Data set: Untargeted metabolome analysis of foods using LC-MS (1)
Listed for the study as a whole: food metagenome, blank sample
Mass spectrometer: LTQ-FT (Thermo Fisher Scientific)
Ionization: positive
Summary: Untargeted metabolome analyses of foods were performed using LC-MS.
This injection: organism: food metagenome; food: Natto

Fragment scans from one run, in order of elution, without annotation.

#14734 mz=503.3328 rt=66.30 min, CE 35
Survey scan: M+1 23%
DOMINANT (70-100%): 485.377
TRACE (0-10%): 384.378 398.456 467.384

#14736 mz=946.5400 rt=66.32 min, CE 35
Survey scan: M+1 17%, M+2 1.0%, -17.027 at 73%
DOMINANT (70-100%): 600.391 671.406 771.020 866.461
MAJOR (30-70%): 424.375 637.586 702.434 779.312 817.618 818.557 908.885 928.340
MINOR (10-30%): 442.304 479.808 485.089 680.443 718.087 801.674

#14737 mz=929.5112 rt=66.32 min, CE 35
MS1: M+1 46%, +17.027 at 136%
DOMINANT (70-100%): 857.072 863.429
MAJOR (30-70%): 814.581 835.343 875.887 911.362
MINOR (10-30%): 341.357 469.232 496.326 617.406 775.314 779.452 802.584 815.958 833.447 839.352 849.410 926.758

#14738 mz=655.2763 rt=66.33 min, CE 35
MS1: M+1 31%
DOMINANT (70-100%): 596.446 597.423
MAJOR (30-70%): 637.393 638.453
MINOR (10-30%): 582.416 583.420 595.421 598.498
TRACE (0-10%): 523.378 524.446 537.429 538.511 565.409 566.342 577.331 578.526 584.391 639.410

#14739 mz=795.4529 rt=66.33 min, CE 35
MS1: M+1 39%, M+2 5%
DOMINANT (70-100%): 598.438
MAJOR (30-70%): 422.391 439.495 440.250 597.381 616.361
MINOR (10-30%): 421.373 557.650 580.467 615.611
TRACE (0-10%): 364.243 432.479 524.461 526.306 661.523 773.639 778.323 781.341

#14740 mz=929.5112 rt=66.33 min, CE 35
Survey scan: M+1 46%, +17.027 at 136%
DOMINANT (70-100%): 867.689
MAJOR (30-70%): 913.417 915.551
MINOR (10-30%): 617.570 685.351 786.660 916.979
TRACE (0-10%): 356.100 600.248 879.703 901.541 912.667

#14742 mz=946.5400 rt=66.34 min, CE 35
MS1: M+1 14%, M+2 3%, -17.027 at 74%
DOMINANT (70-100%): 886.877 913.846
MAJOR (30-70%): 857.874
MINOR (10-30%): 369.161 525.122 616.758 767.860 799.050 800.322 807.243 841.083 848.410 896.923 911.311 926.422
TRACE (0-10%): 861.942 876.547

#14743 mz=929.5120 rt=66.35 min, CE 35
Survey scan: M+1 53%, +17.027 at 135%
DOMINANT (70-100%): 771.552 894.032 903.952
MAJOR (30-70%): 642.451 670.889 686.382 710.617 726.066 833.797 855.879 902.718
MINOR (10-30%): 448.082 473.515 487.271 497.574 613.136 624.633 795.285

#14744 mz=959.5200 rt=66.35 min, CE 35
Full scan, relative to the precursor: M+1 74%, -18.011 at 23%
DOMINANT (70-100%): 894.091 906.335 930.834
MAJOR (30-70%): 526.297 599.512 617.430 668.279 797.011 877.414 878.267 891.619 903.266 907.219
MINOR (10-30%): 441.715 451.762 596.540 827.728 844.554

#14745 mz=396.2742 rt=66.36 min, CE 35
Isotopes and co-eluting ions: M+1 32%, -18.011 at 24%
DOMINANT (70-100%): 378.372
TRACE (0-10%): 256.252 259.229 272.233 277.146 295.211 312.283 360.172

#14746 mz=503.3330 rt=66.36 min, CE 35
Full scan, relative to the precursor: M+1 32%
DOMINANT (70-100%): 485.414
TRACE (0-10%): 384.425

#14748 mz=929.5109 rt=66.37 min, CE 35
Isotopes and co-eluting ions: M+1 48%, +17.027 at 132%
DOMINANT (70-100%): 872.299 912.511
MAJOR (30-70%): 337.225 449.388 576.350 630.890 670.384 758.674 817.346 858.753 871.669 900.561
MINOR (10-30%): 485.214 600.127 610.595 770.285 783.834 856.005

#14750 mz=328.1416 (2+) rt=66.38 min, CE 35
DOMINANT (70-100%): 310.271
TRACE (0-10%): 287.193 288.117 296.322 319.309

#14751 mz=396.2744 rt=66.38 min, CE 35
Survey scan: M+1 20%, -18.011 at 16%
DOMINANT (70-100%): 378.417
TRACE (0-10%): 256.071 259.097 272.231 277.272 295.251 312.182 325.761 360.335 377.788

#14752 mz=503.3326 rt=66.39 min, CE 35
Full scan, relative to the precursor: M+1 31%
DOMINANT (70-100%): 485.396
TRACE (0-10%): 384.389 398.244 467.446

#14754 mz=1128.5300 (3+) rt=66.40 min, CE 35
DOMINANT (70-100%): 1958.988 1964.857 1994.389 1997.742
MAJOR (30-70%): 1943.324 1950.026 1979.072 1980.220 1987.858 1991.688
MINOR (10-30%): 1110.550 1902.012 1904.548 1907.754 1933.883 1947.486 1973.373 1995.186

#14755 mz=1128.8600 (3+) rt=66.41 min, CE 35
DOMINANT (70-100%): 1944.931
MAJOR (30-70%): 1928.722 1959.045 1960.036 1971.365 1995.312
MINOR (10-30%): 1509.896 1814.841 1834.136 1886.929 1903.730 1917.159 1919.024 1936.829 1942.815 1954.617 1974.458 1998.185

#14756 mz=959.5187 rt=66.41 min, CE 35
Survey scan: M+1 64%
DOMINANT (70-100%): 797.466 846.552 893.510 938.058
MAJOR (30-70%): 599.486 649.038 715.481 730.801 747.648 754.615 795.473 825.730 828.174 881.645 905.394 932.018 941.537 947.176

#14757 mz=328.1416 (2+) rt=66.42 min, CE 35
DOMINANT (70-100%): 310.267
TRACE (0-10%): 287.228 288.247 319.072

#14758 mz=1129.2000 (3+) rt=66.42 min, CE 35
DOMINANT (70-100%): 1951.076
MAJOR (30-70%): 1977.386
MINOR (10-30%): 1962.302 1982.201 1986.115 1989.013 1991.165 1995.368 1997.524
TRACE (0-10%): 1921.960 1932.029 1935.071 1937.224 1970.606 1971.735 1974.867 1979.411 1989.791

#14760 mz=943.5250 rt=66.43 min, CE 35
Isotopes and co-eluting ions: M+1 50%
DOMINANT (70-100%): 839.803 912.859 921.929
MAJOR (30-70%): 615.752 870.709 906.539 930.506
MINOR (10-30%): 362.364 424.232 441.519 470.186 659.300 750.567 751.604 764.541 811.569 827.453 855.683

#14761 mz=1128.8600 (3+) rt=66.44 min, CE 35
DOMINANT (70-100%): 1929.839 1957.906 1979.758 1982.045 1992.518
MAJOR (30-70%): 1821.674 1892.085 1935.601 1963.117 1972.670
MINOR (10-30%): 1862.144 1898.143 1943.374 1971.354 1978.909 1985.527 1991.735 1994.274

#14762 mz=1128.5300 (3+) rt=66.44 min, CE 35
DOMINANT (70-100%): 1880.006 1981.208 1992.449 1993.707
MAJOR (30-70%): 1946.179 1955.827 1978.392 1983.952 1986.571
MINOR (10-30%): 1944.040 1954.963 1962.372 1976.032
TRACE (0-10%): 1909.828 1936.942 1968.726 1970.967 1983.343

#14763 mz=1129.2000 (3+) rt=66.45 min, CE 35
DOMINANT (70-100%): 1976.599
MINOR (10-30%): 1899.034 1910.867 1917.225 1920.360 1944.708 1971.432 1973.320 1981.293 1989.339 1990.900 1996.409
TRACE (0-10%): 1757.098 1793.700 1895.453 1940.189 1953.674 1985.725

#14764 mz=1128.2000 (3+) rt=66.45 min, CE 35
DOMINANT (70-100%): 1996.370
MINOR (10-30%): 1906.152 1926.192 1927.464 1928.154 1938.531 1947.758 1949.425 1969.712 1972.597 1984.267 1986.383 1995.129
TRACE (0-10%): 1900.090 1905.201 1968.228 1983.303 1994.216

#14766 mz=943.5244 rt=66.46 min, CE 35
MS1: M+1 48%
DOMINANT (70-100%): 797.790 815.106 918.936
MAJOR (30-70%): 290.992 600.577 763.910 767.752 789.171 864.179 902.461
MINOR (10-30%): 593.636 659.401 672.628 682.524 773.794 803.556 865.460 873.932

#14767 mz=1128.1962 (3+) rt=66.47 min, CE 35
DOMINANT (70-100%): 1960.871
MAJOR (30-70%): 1864.852 1959.723 1968.588 1976.601 1995.577
MINOR (10-30%): 1843.842 1913.502 1935.076 1973.242 1992.480 1993.570
TRACE (0-10%): 1841.778 1876.914 1943.415 1947.381 1949.534 1954.696

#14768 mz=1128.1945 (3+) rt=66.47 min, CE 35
DOMINANT (70-100%): 1978.637
MAJOR (30-70%): 1897.895 1989.084
MINOR (10-30%): 1871.520 1917.540 1944.599
TRACE (0-10%): 1112.964 1509.935 1788.545 1843.994 1866.499 1925.297 1932.867 1956.584 1969.544 1973.077 1975.525 1993.261

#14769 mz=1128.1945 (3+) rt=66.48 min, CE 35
DOMINANT (70-100%): 1952.910
MAJOR (30-70%): 1931.910 1969.678 1980.128 1999.175
MINOR (10-30%): 1509.834 1586.402 1871.756 1908.455 1938.407 1961.841 1984.640
TRACE (0-10%): 1104.698 1113.120 1920.437 1928.700 1954.764 1981.141

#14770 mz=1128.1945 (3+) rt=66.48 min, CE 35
DOMINANT (70-100%): 1959.468
MAJOR (30-70%): 1867.401 1947.987 1978.663 1981.492
MINOR (10-30%): 1896.970 1898.730 1919.665 1930.441 1962.108 1967.786 1968.751 1974.953 1975.911 1990.098 1993.416 1994.396 1996.407

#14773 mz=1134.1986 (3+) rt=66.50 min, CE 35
DOMINANT (70-100%): 1991.281
MAJOR (30-70%): 1944.321 1964.560
MINOR (10-30%): 1460.995 1878.158 1905.041 1914.582 1930.594 1936.667 1937.546 1958.071 1965.779 1967.039 1977.680 1982.519 1983.143 1986.325
TRACE (0-10%): 1802.100

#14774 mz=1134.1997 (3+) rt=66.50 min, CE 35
DOMINANT (70-100%): 1926.324
MAJOR (30-70%): 1815.863 1957.268 1960.846
MINOR (10-30%): 1819.548 1914.252 1983.071 1985.849 1995.956
TRACE (0-10%): 1905.845 1949.287 1966.213 1972.571 1980.593 1984.984 1986.901 1994.274 2000.000

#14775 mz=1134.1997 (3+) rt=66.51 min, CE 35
DOMINANT (70-100%): 1971.320 1975.602 1984.911
MAJOR (30-70%): 1943.355 1950.257
MINOR (10-30%): 1095.822 1403.569 1461.020 1567.592 1867.144 1933.436 1949.237 1956.084 1957.681 1960.069 1978.858 1985.641 1988.830

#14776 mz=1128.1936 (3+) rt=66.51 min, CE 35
DOMINANT (70-100%): 1976.460
MAJOR (30-70%): 1861.146 1972.196
MINOR (10-30%): 1828.224 1900.658 1930.616 1952.429 1961.208 1974.490 1985.426 1999.223
TRACE (0-10%): 1844.769 1863.786 1913.189 1956.960 1968.053 1994.338 1997.792

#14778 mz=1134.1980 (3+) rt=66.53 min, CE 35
DOMINANT (70-100%): 1986.411 1988.126
MAJOR (30-70%): 1985.245
MINOR (10-30%): 1920.272 1939.474 1947.779 1960.358 1993.535 1997.438
TRACE (0-10%): 1090.108 1232.314 1403.733 1452.213 1854.544 1882.530 1912.651 1984.424 1990.653

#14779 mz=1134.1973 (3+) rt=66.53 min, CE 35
DOMINANT (70-100%): 1981.452
MAJOR (30-70%): 1952.347 1958.162
MINOR (10-30%): 1912.159 1916.673 1979.500 1989.431 1995.027
TRACE (0-10%): 1089.977 1095.645 1101.416 1168.038 1301.737 1461.114 1567.455 1594.900 1967.061 1980.494

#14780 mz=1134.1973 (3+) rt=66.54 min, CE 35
DOMINANT (70-100%): 1980.883 1990.979 1996.240
MAJOR (30-70%): 1113.483 1861.639 1875.782 1886.234 1895.858 1958.194 1970.140 1976.757 1978.972 1982.014
MINOR (10-30%): 1090.152 1595.662 1898.391 1955.448 1986.433

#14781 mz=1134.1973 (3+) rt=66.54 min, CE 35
DOMINANT (70-100%): 1997.151
MAJOR (30-70%): 1952.618 1954.985 1966.344 1992.622
MINOR (10-30%): 1802.495 1903.086 1907.410 1939.253 1947.615 1962.685 1965.369 1976.166 1978.612 1988.249 1991.364 1993.920 1995.343

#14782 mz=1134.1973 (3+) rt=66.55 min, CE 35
DOMINANT (70-100%): 1962.630 1973.816 1997.185
MAJOR (30-70%): 1090.239 1461.192 1462.043 1568.081 1948.240 1980.705 1983.192 1989.960
MINOR (10-30%): 1063.609 1116.827 1452.825 1899.335 1959.798 1965.241 1969.906

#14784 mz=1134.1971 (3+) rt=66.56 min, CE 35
DOMINANT (70-100%): 1983.219
MINOR (10-30%): 1885.070 1955.926 1994.876
TRACE (0-10%): 1090.112 1101.418 1118.860 1461.015 1594.834 1817.254 1831.203 1833.056 1853.198 1857.018 1954.066 1969.259 1978.685 1986.855

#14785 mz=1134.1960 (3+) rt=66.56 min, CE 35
DOMINANT (70-100%): 1937.659 1980.963
MAJOR (30-70%): 1870.337 1983.677
MINOR (10-30%): 1923.522 1941.309 1964.369 1971.716 1986.770 1998.710
TRACE (0-10%): 1875.760 1915.545 1927.534 1946.318 1962.547 1963.633 1968.819 1999.671

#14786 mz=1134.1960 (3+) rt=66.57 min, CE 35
DOMINANT (70-100%): 1997.842
MAJOR (30-70%): 1933.435 1974.298 1991.091 1994.348
MINOR (10-30%): 1113.217 1116.479 1403.799 1452.765 1461.401 1510.121 1567.743 1595.074 1934.914 1950.746 1954.826 1984.302 1986.351

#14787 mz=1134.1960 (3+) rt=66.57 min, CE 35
DOMINANT (70-100%): 1988.980
MAJOR (30-70%): 1957.929 1998.972
MINOR (10-30%): 1881.162 1897.789 1953.306 1954.246 1956.263 1973.470 1991.932
TRACE (0-10%): 1712.759 1880.195 1911.918 1917.013 1968.161 1981.844 1986.686 1993.595

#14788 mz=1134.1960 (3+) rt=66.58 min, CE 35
DOMINANT (70-100%): 1996.179
MAJOR (30-70%): 1119.404 1461.792 1987.889 1989.234 1999.992
MINOR (10-30%): 1095.830 1101.626 1111.416 1114.103 1452.591 1567.887 1586.448 1830.266 1921.571 1938.974 1962.332 1994.414

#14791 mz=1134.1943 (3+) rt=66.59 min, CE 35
DOMINANT (70-100%): 1977.521
MAJOR (30-70%): 1979.161
MINOR (10-30%): 1909.161 1973.194 1976.450 1982.244 1988.438 1992.059
TRACE (0-10%): 1848.765 1867.451 1895.401 1935.725 1941.500 1984.227 1987.381 1989.299 1993.210 1996.831

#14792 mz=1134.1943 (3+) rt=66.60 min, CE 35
DOMINANT (70-100%): 1980.964 1993.998 1996.837 1997.604
MAJOR (30-70%): 1090.390 1113.520 1452.630 1875.184 1894.744 1958.789 1960.807 1975.962 1980.028 1986.356 1995.599
MINOR (10-30%): 1404.321 1567.799 1953.187

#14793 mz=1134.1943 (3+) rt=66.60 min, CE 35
DOMINANT (70-100%): 1964.799 1990.340 1991.657
MAJOR (30-70%): 1908.682 1962.327
MINOR (10-30%): 1096.772 1111.466 1113.995 1119.776 1404.636 1461.882 1890.669 1911.731 1945.150 1961.590 1978.674 1987.359 1995.806

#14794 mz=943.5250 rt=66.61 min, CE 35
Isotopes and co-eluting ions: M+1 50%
DOMINANT (70-100%): 764.570 783.078
MAJOR (30-70%): 563.421 601.070 693.795 727.220 846.362 866.749 928.471
MINOR (10-30%): 473.364 538.679 775.496 783.684 810.601 827.829 845.212 900.580 918.206

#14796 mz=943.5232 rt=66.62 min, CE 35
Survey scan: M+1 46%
DOMINANT (70-100%): 599.337 617.250 797.241 894.354
MAJOR (30-70%): 441.208 860.387 897.504 915.762 922.047
MINOR (10-30%): 405.914 495.425 581.554 720.607 724.693 770.556 823.227 844.820 893.627

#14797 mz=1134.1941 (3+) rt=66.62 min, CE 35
DOMINANT (70-100%): 1923.604 1958.915 1971.089
MAJOR (30-70%): 1865.754 1968.927 1987.970
MINOR (10-30%): 1367.060 1462.575 1835.119 1897.022 1919.203 1955.112 1961.276 1965.719 1980.004 1982.773 1985.450 1994.046

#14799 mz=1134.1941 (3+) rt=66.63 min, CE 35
DOMINANT (70-100%): 1827.237 1896.389 1985.797 1994.401 1996.825
MAJOR (30-70%): 1851.616 1960.053 1971.594 1988.986 1992.460 1995.453 1998.176
MINOR (10-30%): 1763.326 1870.124 1938.049 1951.348 1957.839 1990.911

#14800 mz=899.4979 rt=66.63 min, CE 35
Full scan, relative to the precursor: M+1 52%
DOMINANT (70-100%): 559.767 881.335 886.812
MAJOR (30-70%): 424.279 555.279 594.603 623.890 630.422 700.620 749.123 809.383 881.958 890.050
MINOR (10-30%): 353.909 483.194 511.496 721.443 870.685

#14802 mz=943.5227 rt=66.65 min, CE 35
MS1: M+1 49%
DOMINANT (70-100%): 543.507
MAJOR (30-70%): 442.121 797.220 867.475 925.862
MINOR (10-30%): 331.252 540.312 585.247 633.283 831.684 837.209 856.709

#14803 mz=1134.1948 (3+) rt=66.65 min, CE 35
DOMINANT (70-100%): 1970.264
MAJOR (30-70%): 1977.203 1989.467
MINOR (10-30%): 1097.040 1910.964 1942.984
TRACE (0-10%): 1062.867 1090.990 1114.305 1117.362 1119.848 1303.033 1461.880 1462.833 1596.060 1972.870 1991.130 1999.116

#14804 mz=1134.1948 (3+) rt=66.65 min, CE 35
DOMINANT (70-100%): 1962.990 1974.032
MAJOR (30-70%): 1952.732 1998.046
MINOR (10-30%): 1847.299 1852.562 1896.867 1915.772 1939.578 1964.621 1965.633 1967.209 1973.197 1977.193 1994.140 1995.723
TRACE (0-10%): 1861.337 1980.820

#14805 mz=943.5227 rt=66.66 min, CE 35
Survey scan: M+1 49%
DOMINANT (70-100%): 791.468
MAJOR (30-70%): 615.621 832.098 880.072
MINOR (10-30%): 526.492 538.091 583.066 649.497 783.829 810.646
TRACE (0-10%): 870.336 882.526

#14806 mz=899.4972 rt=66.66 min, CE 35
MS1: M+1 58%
DOMINANT (70-100%): 881.663
MAJOR (30-70%): 534.555 799.015 842.487
MINOR (10-30%): 645.539 669.254 688.094 698.608 751.634 778.371 784.520 786.537 810.513
TRACE (0-10%): 508.526 663.299 710.323 768.141 871.610

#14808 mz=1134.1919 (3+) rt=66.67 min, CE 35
DOMINANT (70-100%): 1947.954
MAJOR (30-70%): 1867.416 1969.189 1989.508
MINOR (10-30%): 1801.038 1909.669 1927.834 1938.275 1952.838 1972.244 1973.242 1985.211 1987.380
TRACE (0-10%): 1921.812 1932.418 1993.637 1996.023 1998.078

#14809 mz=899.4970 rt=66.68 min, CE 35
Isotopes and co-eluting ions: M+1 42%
DOMINANT (70-100%): 734.821
MAJOR (30-70%): 670.462 700.312 783.997 871.583 881.592
MINOR (10-30%): 405.054 588.634 656.789 684.512 685.248 709.407 728.543 782.438 786.923 839.767 841.638 863.815

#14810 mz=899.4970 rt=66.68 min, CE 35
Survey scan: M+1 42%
DOMINANT (70-100%): 737.667 827.174 869.817 882.513
MAJOR (30-70%): 495.119 505.918 534.997 647.609 754.487 783.349 807.015 873.477
MINOR (10-30%): 482.327 639.118 753.280 786.959 812.818 870.557

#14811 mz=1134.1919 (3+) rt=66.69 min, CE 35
DOMINANT (70-100%): 1993.308
MAJOR (30-70%): 1869.294 1959.590 1974.359 1995.415
MINOR (10-30%): 1064.861 1097.340 1405.877 1453.884 1463.287 1569.060 1895.965 1937.189 1965.462 1968.338 1990.417 1996.665 1999.289

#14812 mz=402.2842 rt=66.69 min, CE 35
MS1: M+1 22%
DOMINANT (70-100%): 384.247
MAJOR (30-70%): 366.345
TRACE (0-10%): 258.059 260.155 261.272 270.181 279.094 290.192 297.221 348.319

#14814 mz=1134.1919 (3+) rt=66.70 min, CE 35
DOMINANT (70-100%): 1955.164
MAJOR (30-70%): 1897.205 1943.783 1977.687 1989.534 1998.971
MINOR (10-30%): 1120.399 1829.307 1835.161 1909.648 1932.629 1942.255 1964.821 1981.639 1982.650 1987.620 1991.115 1996.682

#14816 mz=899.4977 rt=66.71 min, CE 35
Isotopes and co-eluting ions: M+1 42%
DOMINANT (70-100%): 882.234
MAJOR (30-70%): 774.078 825.645 834.627 872.748 883.510
MINOR (10-30%): 513.256 589.236 635.443 658.079 721.439 797.503 857.048 867.487 878.220 882.883
TRACE (0-10%): 543.544 710.617

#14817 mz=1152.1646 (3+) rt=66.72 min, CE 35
DOMINANT (70-100%): 1137.768 1956.237 1973.833 1988.216
MAJOR (30-70%): 1068.848 1131.710 1291.342 1300.599 1926.614 1965.082 1967.758 1977.957 1979.978 1989.140 1992.010 1994.913 1996.082 1999.783

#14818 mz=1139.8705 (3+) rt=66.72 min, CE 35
DOMINANT (70-100%): 1976.879
MAJOR (30-70%): 1929.868 1980.484 1982.098
MINOR (10-30%): 1843.201 1898.803 1923.043 1947.981 1961.194 1963.220 1965.619 1978.803 1993.659
TRACE (0-10%): 1863.907 1920.184 1921.859 1943.061 1969.892

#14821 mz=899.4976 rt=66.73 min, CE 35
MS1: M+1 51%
DOMINANT (70-100%): 776.985 882.141 886.831
MAJOR (30-70%): 476.220 648.099 697.310 797.525 838.446 878.951
MINOR (10-30%): 517.554 598.204 630.955 658.547 679.635 771.415 783.209 847.751 874.106

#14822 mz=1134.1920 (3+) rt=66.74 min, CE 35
DOMINANT (70-100%): 1834.232 1906.771 1914.574 1936.513
MAJOR (30-70%): 1097.311 1115.153 1568.869 1772.193 1844.469 1932.228 1943.419 1950.388 1969.549 1980.876 1983.901 1986.057 1994.625 1995.924

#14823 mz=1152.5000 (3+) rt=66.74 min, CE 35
DOMINANT (70-100%): 1987.760
MAJOR (30-70%): 1929.003 1939.664 1964.498 1995.158
MINOR (10-30%): 1062.436 1137.407 1291.406 1299.981 1792.269 1922.639 1943.934 1945.238 1956.438 1957.165 1970.513 1974.335 1985.033

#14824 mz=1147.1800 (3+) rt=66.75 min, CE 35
DOMINANT (70-100%): 1995.022
MAJOR (30-70%): 1931.843 1960.919 1971.203 1993.261 1996.129
MINOR (10-30%): 1132.202 1292.371 1894.460 1914.865 1918.097 1937.731 1945.995 1963.667 1974.323 1981.640 1982.352 1999.092

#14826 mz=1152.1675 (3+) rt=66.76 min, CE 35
DOMINANT (70-100%): 1137.547 1932.565 1978.755 1980.859 1988.442
MAJOR (30-70%): 1128.830 1131.772 1291.078 1291.989 1300.332 1426.012 1906.533 1920.143 1972.281 1981.771 1991.562 1992.424 1998.017

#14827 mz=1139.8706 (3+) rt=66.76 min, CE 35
DOMINANT (70-100%): 1926.560
MAJOR (30-70%): 1795.196 1902.208 1936.870
MINOR (10-30%): 1807.641 1972.508 1973.533 1996.788
TRACE (0-10%): 1110.087 1822.316 1880.759 1905.581 1927.233 1934.698 1942.736 1950.335 1955.560 1979.114

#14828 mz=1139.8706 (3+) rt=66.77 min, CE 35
DOMINANT (70-100%): 1993.372 1995.353
MAJOR (30-70%): 1910.045
MINOR (10-30%): 1809.153 1814.974 1816.202 1827.879 1876.260 1904.973 1938.558 1946.690 1952.949 1969.005 1974.251 1984.608
TRACE (0-10%): 1909.175 1933.779 1977.785

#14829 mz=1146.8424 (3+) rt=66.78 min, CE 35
DOMINANT (70-100%): 1971.278
MAJOR (30-70%): 1868.450 1934.514 1988.454 1992.855
MINOR (10-30%): 1292.392 1878.464 1909.406 1948.361 1965.067 1977.095 1980.861 1984.401
TRACE (0-10%): 1132.244 1895.041 1930.430 1939.259 1969.552
